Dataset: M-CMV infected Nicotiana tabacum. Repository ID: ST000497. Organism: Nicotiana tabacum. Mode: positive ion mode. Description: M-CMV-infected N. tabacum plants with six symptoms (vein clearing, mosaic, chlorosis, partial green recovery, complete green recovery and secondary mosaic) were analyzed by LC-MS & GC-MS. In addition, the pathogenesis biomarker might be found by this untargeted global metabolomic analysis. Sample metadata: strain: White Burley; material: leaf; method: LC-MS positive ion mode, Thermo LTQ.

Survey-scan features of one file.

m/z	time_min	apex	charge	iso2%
390.5	2.45	1.1e4	-	-
172.1	2.46	2.4e4	-	-
112.0	2.46	2.1e4	-	-
189.1	2.46	1.9e4	-	-
233.1	2.46	1.3e4	-	-
322.5	2.47	1.2e4	-	-
372.0	2.47	2.7e4	-	-
446.1	2.47	1.4e4	-	-
430.4	2.47	1.3e4	-	-
584.3	2.48	1.6e4	-	-
292.4	2.49	3.3e4	1	-
272.2	2.49	1.9e4	-	-
308.2	2.49	1.8e4	-	-
685.2	2.49	1.7e4	1	-
297.0	2.49	1.4e4	-	-
242.2	2.49	1.2e4	-	-
234.1	2.50	3.7e4	-	-
684.7	2.50	1.3e4	-	-
286.1	2.50	1.2e4	-	-
307.3	2.50	1.1e4	-	-
416.3	2.50	2.2e4	-	-
403.2	2.50	1.8e4	-	-
604.3	2.51	3.7e4	1	6
103.1	2.51	1.4e4	-	-
334.5	2.51	1.3e4	-	-
330.3	2.51	1.3e4	-	-
496.4	2.52	4.3e4	1	-
405.3	2.52	1.5e4	-	-
227.1	2.53	4.9e4	-	-
145.9	2.53	4.8e4	-	-
392.1	2.53	4.5e4	-	-
387.0	2.53	3.0e4	-	-
276.1	2.53	2.4e4	1	-
400.4	2.53	2.0e4	-	-
372.0	2.53	1.8e4	-	-
370.1	2.53	1.5e4	-	-
355.1	2.54	1.5e4	-	-
218.1	2.55	3.3e4	-	-
413.3	2.55	1.7e4	-	-
359.3	2.56	2.6e4	-	-
303.4	2.56	2.1e4	-	-
668.1	2.56	1.4e4	1	-
124.0	2.58	5.9e4	-	-
433.4	2.58	2.5e4	-	-
230.1	2.58	2.1e4	-	-
129.1	2.58	2.1e4	-	-
426.0	2.58	1.4e4	-	-
246.1	2.58	1.4e4	-	-
86.2	2.58	1.4e4	-	-
578.4	2.58	1.1e4	-	-
85.1	2.59	3.0e4	-	-
258.2	2.59	1.7e4	-	-
156.1	2.59	1.6e4	-	-
125.0	2.59	1.3e4	-	-
238.0	2.59	1.2e4	-	-
162.1	2.60	2.5e4	-	-
252.1	2.61	3.6e4	-	-
361.3	2.61	2.0e4	-	-
257.2	2.61	1.9e4	-	-
355.2	2.61	1.8e4	-	-
235.1	2.61	1.5e4	-	-
329.4	2.61	1.2e4	-	-
380.3	2.61	1.2e4	-	-
332.2	2.61	1.1e4	-	-
179.1	2.61	5.2e4	-	-
215.0	2.61	3.9e4	-	-
213.1	2.61	2.7e4	-	-
220.1	2.61	2.5e4	-	-
240.2	2.61	2.3e4	-	-
288.2	2.61	2.3e4	-	-
160.1	2.61	2.0e4	-	-
237.0	2.61	1.8e4	-	-
440.8	2.61	1.6e4	-	-
725.4	2.61	1.5e4	-	-
228.2	2.61	1.4e4	-	-
250.2	2.61	1.3e4	-	-
251.1	2.62	2.9e4	-	-
545.1	2.63	4.8e4	1	-
221.1	2.63	3.6e4	-	-
794.8	2.63	2.8e4	-	-
225.1	2.63	2.6e4	-	-
789.3	2.63	2.0e4	-	-
140.1	2.63	1.6e4	-	-
471.2	2.63	1.3e4	1	-
306.3	2.63	6.2e4	1	-
301.2	2.63	3.6e4	-	-
576.3	2.63	2.6e4	-	-
290.2	2.63	1.7e4	-	-
631.2	2.63	1.7e4	1	-
248.1	2.63	1.3e4	-	-
450.3	2.63	1.3e4	-	-
300.0	2.64	3.9e4	-	-
437.0	2.64	2.5e4	-	-
440.2	2.64	2.4e4	-	-
334.8	2.64	2.2e4	-	-
556.5	2.64	2.1e4	-	-
357.1	2.64	2.0e4	-	-
468.5	2.64	2.0e4	-	-
265.2	2.64	1.9e4	-	-
436.1	2.64	1.6e4	-	-
427.1	2.64	1.6e4	-	-
364.1	2.64	1.6e4	-	-
449.2	2.64	1.6e4	-	-
581.0	2.64	1.5e4	-	-
243.1	2.64	1.4e4	-	-
559.5	2.64	1.3e4	-	-
428.1	2.64	1.2e4	-	-
386.5	2.64	1.1e4	-	-
329.2	2.65	6.7e4	1	-
190.2	2.65	5.4e4	-	-
439.2	2.65	3.9e4	-	-
437.9	2.65	2.3e4	-	-
433.4	2.65	2.2e4	-	-
421.3	2.65	1.9e4	-	-
289.1	2.65	1.7e4	-	-
572.9	2.65	1.7e4	-	-
253.1	2.65	1.4e4	-	-
365.8	2.65	1.4e4	-	-
299.2	2.65	1.4e4	-	-
536.6	2.65	1.4e4	-	-
269.2	2.65	1.4e4	-	-
447.4	2.65	1.4e4	-	-
431.2	2.65	1.1e4	-	-
352.0	2.65	6.7e4	-	-
302.1	2.65	3.2e4	-	-
589.7	2.65	2.8e4	-	-
572.2	2.65	2.4e4	-	-
577.2	2.65	2.1e4	-	-
268.2	2.65	1.6e4	-	-
323.5	2.65	1.5e4	-	-
588.5	2.65	1.3e4	-	-
350.7	2.65	1.3e4	-	-
583.2	2.65	1.2e4	-	-
442.2	2.65	1.2e4	-	-
590.0	2.66	2.9e4	-	-
259.2	2.66	2.3e4	-	-
435.2	2.66	2.3e4	-	-
453.5	2.66	2.3e4	-	-
413.2	2.66	2.2e4	-	-
381.4	2.66	2.1e4	-	-
382.5	2.66	1.9e4	-	-
594.2	2.66	1.8e4	-	-
593.2	2.66	1.5e4	-	-
422.2	2.66	1.4e4	-	-
570.1	2.66	1.2e4	-	-
614.9	2.66	1.1e4	-	-
609.2	2.67	6.7e4	1	24
389.4	2.67	4.9e4	-	-
575.3	2.67	4.9e4	-	-
258.0	2.67	4.9e4	-	-
591.2	2.67	4.7e4	1	-
573.4	2.67	4.3e4	-	-
382.9	2.67	4.0e4	-	-
628.4	2.67	3.7e4	1	-
605.2	2.67	3.5e4	-	-
406.6	2.67	3.2e4	-	-
245.1	2.67	3.2e4	-	-
217.0	2.67	2.8e4	-	-
319.0	2.67	2.4e4	-	-
454.0	2.67	2.4e4	1	-
457.2	2.67	2.4e4	-	-
612.3	2.67	2.1e4	-	-
590.6	2.67	2.1e4	-	-
568.6	2.67	1.8e4	1	-
238.3	2.67	1.4e4	-	-
485.2	2.67	1.2e4	-	-
462.7	2.67	1.2e4	-	-
320.1	2.67	1.2e4	-	-
150.1	2.67	5.9e4	-	-
622.4	2.67	5.3e4	-	-
387.3	2.67	4.3e4	-	-
597.0	2.67	3.6e4	1	-
596.1	2.67	2.6e4	-	-
452.7	2.67	1.8e4	-	-
620.3	2.67	1.7e4	-	-
613.4	2.67	1.6e4	-	-
630.5	2.67	1.4e4	-	-
457.9	2.67	1.4e4	-	-
501.3	2.67	1.3e4	-	-
467.9	2.67	1.2e4	1	-
110.1	2.67	1.2e4	-	-
463.3	2.67	1.1e4	-	-
408.2	2.67	1.1e4	-	-
216.2	2.68	3.4e4	-	-
316.1	2.68	2.6e4	-	-
286.3	2.68	2.3e4	-	-
725.3	2.68	1.5e4	-	-
423.3	2.68	1.3e4	-	-
458.3	2.68	1.2e4	-	-
375.2	2.68	1.2e4	-	-
455.9	2.68	1.2e4	-	-
183.1	2.69	2.7e4	-	-
303.3	2.69	2.0e4	-	-
215.1	2.69	1.4e4	-	-
295.5	2.69	4.0e4	-	-
175.1	2.69	1.3e4	-	-
174.1	2.70	3.4e4	-	-
191.1	2.70	2.7e4	-	-
702.1	2.70	2.5e4	1	-
213.1	2.70	1.9e4	-	-
473.1	2.70	1.7e4	-	-
725.8	2.70	1.5e4	-	-
333.2	2.71	4.9e4	-	-
334.2	2.71	4.9e4	1	-
499.1	2.71	4.7e4	-	-
448.1	2.72	1.6e4	-	-
336.2	2.72	1.6e4	-	-
158.1	2.72	1.3e4	-	-
713.7	2.72	2.5e4	1	-
295.2	2.72	2.4e4	-	-
465.3	2.72	1.5e4	-	-
179.2	2.72	1.4e4	-	-
219.1	2.72	1.4e4	-	-
212.2	2.73	2.0e4	-	-
115.0	2.73	1.8e4	-	-
176.1	2.73	1.7e4	-	-
210.0	2.74	3.2e4	-	-
363.3	2.74	2.6e4	-	-
400.4	2.74	2.3e4	-	-
236.1	2.74	1.6e4	-	-
414.3	2.74	1.4e4	-	-
155.1	2.74	1.3e4	-	-
457.3	2.74	1.2e4	-	-
416.3	2.75	1.4e4	-	-
578.3	2.75	1.2e4	-	-
121.1	2.75	1.2e4	-	-
190.1	2.75	4.2e4	-	-
129.1	2.75	1.7e4	-	-
468.4	2.75	1.6e4	-	-
227.1	2.75	1.4e4	-	-
156.1	2.75	1.2e4	-	-
298.2	2.76	1.6e4	-	-
244.1	2.76	1.5e4	-	-
80.2	2.76	1.3e4	-	-
460.3	2.76	1.2e4	-	-
377.3	2.76	3.3e4	-	-
487.4	2.76	2.3e4	-	-
378.4	2.76	2.1e4	-	-
486.3	2.76	1.6e4	-	-
327.3	2.76	1.5e4	-	-
508.1	2.77	6.0e4	-	-
331.2	2.77	5.2e4	1	-
484.0	2.77	2.9e4	-	-
326.2	2.77	2.8e4	-	-
510.2	2.77	2.8e4	-	-
500.1	2.77	2.0e4	-	-
850.9	2.77	1.9e4	-	-
522.1	2.77	1.3e4	-	-
364.3	2.77	1.3e4	-	-
324.9	2.77	1.3e4	-	-
623.2	2.77	1.2e4	-	-
851.8	2.78	6.0e4	1	-
275.1	2.78	4.6e4	-	-
274.2	2.78	2.9e4	-	-
477.2	2.78	2.9e4	-	-
386.0	2.78	2.6e4	-	-
233.0	2.78	2.5e4	-	-
284.1	2.78	2.5e4	-	-
618.1	2.78	2.2e4	-	-
361.3	2.78	2.1e4	-	-
387.1	2.78	1.9e4	-	-
486.0	2.78	1.9e4	-	-
283.1	2.78	1.8e4	-	-
420.5	2.78	1.8e4	-	-
350.2	2.78	1.7e4	-	-
367.1	2.78	1.5e4	-	-
384.1	2.78	1.3e4	-	-
507.5	2.78	1.3e4	-	-
480.0	2.78	5.4e4	1	19
233.6	2.78	3.8e4	-	-
620.0	2.78	3.0e4	-	-
415.7	2.78	2.1e4	-	-
655.8	2.78	1.9e4	-	-
498.1	2.78	1.7e4	-	-
651.3	2.78	1.5e4	-	-
383.1	2.78	1.2e4	-	-
350.9	2.79	5.9e4	-	-
231.1	2.79	4.4e4	-	-
376.1	2.79	4.4e4	-	-
339.2	2.79	3.0e4	-	-
232.0	2.79	2.6e4	-	-
380.3	2.79	2.5e4	-	-
340.3	2.79	2.2e4	-	-
368.2	2.79	1.9e4	-	-
421.0	2.79	1.8e4	-	-
589.5	2.79	1.8e4	-	-
464.0	2.79	1.8e4	-	-
405.4	2.79	1.7e4	-	-
419.2	2.79	1.5e4	-	-
501.0	2.79	1.3e4	-	-
194.1	2.80	6.7e4	-	-
640.8	2.80	3.0e4	-	-
440.3	2.80	2.3e4	-	-
445.3	2.80	1.5e4	-	-
282.2	2.81	2.7e4	-	-
437.3	2.81	2.2e4	-	-
114.1	2.81	1.7e4	-	-
569.9	2.81	1.6e4	1	-
347.7	2.81	1.5e4	-	-
100.0	2.81	1.3e4	-	-
321.0	2.81	3.4e4	-	-
353.1	2.81	2.8e4	1	17
374.1	2.81	2.5e4	-	-
427.6	2.81	2.4e4	-	-
119.0	2.81	2.3e4	-	-
236.1	2.81	2.2e4	-	-
144.1	2.81	1.6e4	-	-
308.1	2.81	1.4e4	-	-
226.3	2.81	1.3e4	-	-
615.2	2.81	1.3e4	-	-
174.0	2.82	3.3e4	-	-
358.3	2.82	3.3e4	-	-
434.1	2.82	1.6e4	-	-
472.9	2.82	1.5e4	-	-
411.3	2.83	5.9e4	1	-
407.3	2.83	3.4e4	-	-
258.2	2.83	3.1e4	-	-
309.4	2.83	2.9e4	-	-
424.2	2.83	2.0e4	-	-
175.1	2.83	2.0e4	-	-
429.3	2.83	1.5e4	-	-
438.2	2.83	1.2e4	-	-
185.1	2.83	4.5e4	-	-
375.3	2.83	2.0e4	-	-
496.5	2.83	2.0e4	-	-
271.3	2.83	1.8e4	-	-
272.2	2.83	1.4e4	-	-
455.3	2.83	1.4e4	-	-
393.8	2.83	1.3e4	-	-
348.2	2.83	1.2e4	-	-
328.2	2.83	1.1e4	-	-
317.3	2.84	3.0e4	-	-
245.3	2.84	3.0e4	-	-
311.4	2.84	2.5e4	-	-
265.5	2.84	1.3e4	-	-
578.6	2.84	1.3e4	-	-
318.3	2.84	1.3e4	-	-
536.3	2.84	1.2e4	-	-
246.4	2.84	1.2e4	-	-
441.1	2.84	1.1e4	-	-
251.5	2.85	3.6e4	-	-
398.2	2.85	2.6e4	-	-
256.2	2.85	2.4e4	-	-
183.1	2.85	2.3e4	-	-
298.1	2.85	1.3e4	-	-
340.4	2.86	5.9e4	1	-
339.3	2.86	2.9e4	-	-
235.1	2.86	1.9e4	-	-
259.2	2.86	1.2e4	-	-
420.3	2.86	4.1e4	-	-
162.1	2.86	2.6e4	-	-
300.2	2.86	1.1e4	-	-
788.1	2.87	1.6e4	-	-
134.0	2.87	1.4e4	-	-
337.0	2.87	1.2e4	-	-
332.3	2.87	1.1e4	-	-
295.8	2.88	5.2e4	-	-
187.1	2.88	2.9e4	-	-
138.1	2.88	1.6e4	-	-
379.9	2.88	1.6e4	-	-
563.1	2.88	1.5e4	-	-
578.4	2.88	1.5e4	-	-
241.2	2.88	1.2e4	-	-
362.3	2.88	1.1e4	-	-
218.1	2.88	3.2e4	-	-
294.2	2.88	2.5e4	-	-
286.2	2.88	2.4e4	-	-
356.1	2.88	1.7e4	-	-
369.8	2.88	1.2e4	-	-
601.5	2.88	1.1e4	-	-
600.5	2.89	1.8e4	-	-
222.1	2.90	5.8e4	-	-
416.2	2.90	3.9e4	1	-
209.2	2.90	2.6e4	-	-
178.1	2.90	2.5e4	-	-
219.2	2.90	2.3e4	-	-
227.0	2.90	1.9e4	-	-
125.0	2.90	1.7e4	-	-
296.9	2.90	1.6e4	-	-
425.3	2.90	1.4e4	-	-
705.4	2.91	4.2e4	1	17
317.3	2.91	3.6e4	-	-
326.2	2.91	1.7e4	-	-
320.6	2.91	1.5e4	-	-
229.1	2.91	1.5e4	-	-
166.1	2.91	4.7e4	-	-
506.2	2.91	2.6e4	1	-
230.1	2.91	2.1e4	-	-
347.9	2.91	1.3e4	-	-
522.7	2.91	1.2e4	-	-
440.2	2.92	3.2e4	1	-
276.2	2.92	1.8e4	-	-
120.1	2.92	1.1e4	-	-
217.1	2.93	6.3e4	-	-
303.5	2.93	3.0e4	-	-
260.1	2.93	1.9e4	-	-
215.1	2.94	2.9e4	-	-
240.1	2.94	1.9e4	-	-
446.2	2.94	1.5e4	-	-
324.3	2.94	1.4e4	-	-
